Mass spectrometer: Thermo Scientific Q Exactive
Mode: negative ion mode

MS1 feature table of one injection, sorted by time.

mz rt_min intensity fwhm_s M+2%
194.820 15.86 2.6e4 8 -
120.988 15.86 1.8e4 5 -
274.888 15.86 1.5e4 10 -
194.082 15.86 1.4e4 10 -
105.955 15.86 1.4e4 8 -
147.947 15.86 1.2e4 13 -
148.953 15.86 1.2e4 5 -
271.228 15.86 1.2e4 17 -
153.031 15.86 1.1e4 4 -
175.025 15.87 1.3e4 12 -
158.944 15.87 1.1e4 11 -
278.932 15.88 5.0e4 26 -
342.896 15.88 1.4e4 7 -
480.828 15.88 9.8e3 8 -
194.819 15.90 3.1e4 16 -
240.947 15.90 2.5e4 22 -
173.009 15.90 1.8e4 22 -
137.987 15.90 1.8e4 19 -
301.906 15.90 1.6e4 17 -
354.873 15.90 1.6e4 15 -
205.035 15.90 1.4e4 20 -
141.030 15.90 1.2e4 19 -
380.935 15.90 9.8e3 4 -
274.907 15.91 1.6e4 27 -
152.986 15.91 1.4e4 11 -
135.031 15.91 1.3e4 4 -
215.093 15.91 1.2e4 8 -
127.997 15.91 1.1e4 13 -
194.993 15.92 3.0e4 16 -
237.953 15.92 1.9e4 16 -
351.861 15.92 1.9e4 17 -
118.933 15.92 1.2e4 6 -
360.870 15.92 1.2e4 7 -
88.998 15.93 4.2e4 4 -
78.937 15.93 4.0e4 4 -
293.997 15.93 2.2e4 14 -
173.045 15.93 2.0e4 45 -
288.950 15.93 1.8e4 17 -
214.940 15.93 1.6e4 17 -
338.870 15.93 1.5e4 11 -
107.994 15.93 1.2e4 6 -
191.104 15.94 2.0e4 38 -
216.854 15.94 1.5e4 12 -
181.087 15.94 9.3e3 6 -
260.892 15.95 3.6e4 30 -
122.025 15.95 3.1e4 9 -
371.975 15.95 1.6e4 8 -
123.045 15.95 1.4e4 146 -
347.040 15.95 1.1e4 10 -
197.097 15.95 1.0e4 4 -
149.047 15.96 2.4e4 3 -
372.884 15.96 1.6e4 17 -
376.855 15.96 1.1e4 6 -
458.847 15.96 1.1e4 6 -
380.881 15.96 1.0e4 7 -
154.940 15.98 3.7e4 34 -
190.936 15.98 1.9e4 78 -
113.036 15.98 1.5e4 175 -
218.942 15.98 1.4e4 19 -
125.061 15.98 1.3e4 4 -
132.030 15.98 1.3e4 33 -
320.914 15.99 1.5e4 18 -
135.895 15.99 1.4e4 10 -
478.828 15.99 1.4e4 13 -
496.814 15.99 1.2e4 4 -
153.056 15.99 1.0e4 5 -
149.047 16.00 2.0e4 3 -
337.041 16.00 1.3e4 12 -
141.071 16.01 5.4e4 7 -
89.051 16.01 5.0e4 7 -
201.077 16.01 1.3e4 22 -
313.004 16.01 1.1e4 7 -
127.034 16.02 2.0e4 28 -
418.836 16.02 1.6e4 28 -
99.038 16.02 1.0e4 7 -
163.061 16.03 1.4e4 30 -
84.028 16.03 1.2e4 8 -
122.024 16.04 3.1e4 4 -
116.934 16.04 2.7e4 93 -
139.015 16.05 1.6e4 6 -
186.114 16.05 1.2e4 9 -
390.869 16.06 1.0e4 5 -
74.988 16.06 9.7e3 12 -
358.870 16.08 2.2e4 47 -
97.066 16.08 1.3e4 19 -
112.015 16.08 1.1e4 5 -
400.869 16.09 1.4e4 7 -
156.944 16.09 1.4e4 6 -
97.976 16.10 1.4e4 5 -
256.862 16.10 1.3e4 5 -
171.006 16.10 1.2e4 9 -
155.063 16.11 3.7e4 43 -
371.975 16.11 1.4e4 9 -
96.009 16.11 1.2e4 5 -
197.118 16.11 1.1e4 12 -
89.051 16.12 5.1e4 17 -
164.035 16.12 1.5e4 13 -
109.029 16.12 1.3e4 9 -
262.899 16.12 1.1e4 4 -
140.963 16.13 5.4e4 18 -
516.813 16.13 2.4e4 44 -
184.986 16.13 1.7e4 19 -
150.056 16.13 1.4e4 17 -
122.025 16.14 3.5e4 7 -
494.831 16.14 1.5e4 28 -
390.869 16.14 1.4e4 4 -
172.098 16.14 1.2e4 4 -
417.322 16.14 1.2e4 7 -
149.047 16.15 2.3e4 6 -
496.795 16.15 1.7e4 6 -
146.046 16.15 1.3e4 5 -
237.902 16.15 1.2e4 4 -
510.859 16.16 2.4e4 35 -
121.072 16.16 2.1e4 34 -
173.009 16.16 1.6e4 27 -
155.035 16.16 1.5e4 23 -
197.082 16.16 1.5e4 21 -
163.061 16.16 1.4e4 9 -
357.891 16.16 1.4e4 5 -
434.864 16.17 5.5e4 32 -
416.829 16.17 1.9e4 70 -
554.824 16.17 1.8e4 25 -
76.012 16.17 1.7e4 54 -
301.906 16.17 1.4e4 10 -
153.031 16.17 1.3e4 5 -
514.805 16.18 1.5e4 23 -
215.093 16.18 1.4e4 8 -
123.045 16.18 1.3e4 20 -
121.014 16.19 4.4e4 7 -
127.034 16.19 2.2e4 64 -
318.877 16.19 1.8e4 32 -
180.952 16.19 1.6e4 9 -
232.903 16.20 1.9e4 49 -
120.987 16.21 1.9e4 7 -
163.076 16.21 1.5e4 32 -
125.061 16.21 1.4e4 14 -
394.847 16.22 5.8e4 35 -
534.805 16.22 3.3e4 23 -
122.025 16.22 3.1e4 5 -
574.798 16.22 2.4e4 25 -
374.872 16.22 2.1e4 35 -
331.902 16.22 1.6e4 18 -
235.974 16.22 1.4e4 13 -
632.782 16.22 1.4e4 6 -
236.948 16.22 1.2e4 15 -
390.901 16.23 2.6e4 29 -
316.877 16.23 2.3e4 47 -
129.039 16.23 1.6e4 63 -
97.976 16.23 1.6e4 12 -
127.997 16.23 1.4e4 19 -
102.028 16.23 1.4e4 60 -
74.988 16.23 1.0e4 6 -
532.841 16.24 3.4e4 25 -
116.080 16.24 2.2e4 144 -
150.056 16.24 1.5e4 5 -
186.114 16.24 1.3e4 11 -
135.030 16.24 1.3e4 41 -
106.986 16.24 1.2e4 10 -
172.098 16.24 1.2e4 4 -
146.046 16.24 1.1e4 11 -
149.047 16.25 2.5e4 7 -
340.877 16.25 1.7e4 20 -
97.066 16.25 1.6e4 6 -
436.828 16.25 1.4e4 7 -
195.033 16.25 1.4e4 24 -
238.981 16.25 1.4e4 29 -
74.033 16.25 1.3e4 3 -
158.090 16.25 1.2e4 6 -
121.014 16.26 4.1e4 3 -
123.989 16.26 1.7e4 24 -
540.801 16.26 1.2e4 7 -
254.959 16.27 4.7e4 49 -
432.857 16.27 2.4e4 34 -
512.823 16.27 2.4e4 23 -
132.030 16.27 1.5e4 7 -
199.947 16.27 1.4e4 10 -
109.029 16.27 1.3e4 4 -
478.828 16.27 1.3e4 7 -
417.323 16.27 1.2e4 9 -
88.998 16.28 5.0e4 29 -
352.891 16.28 4.6e4 41 -
154.940 16.28 4.3e4 18 -
122.025 16.28 3.4e4 6 -
378.887 16.28 2.9e4 47 -
196.951 16.28 2.3e4 49 -
256.918 16.28 1.7e4 28 -
400.869 16.28 1.7e4 20 -
201.077 16.28 1.5e4 24 -
338.989 16.29 2.2e4 70 -
105.955 16.29 1.4e4 28 -
255.913 16.30 3.4e4 48 -
153.056 16.30 1.4e4 7 -
135.031 16.30 1.2e4 14 -
518.820 16.31 1.6e4 23 -
117.002 16.31 1.5e4 5 -
205.072 16.31 1.2e4 6 -
183.066 16.31 1.2e4 6 -
139.040 16.31 1.1e4 4 -
392.858 16.32 3.2e4 47 -
292.915 16.32 2.2e4 36 -
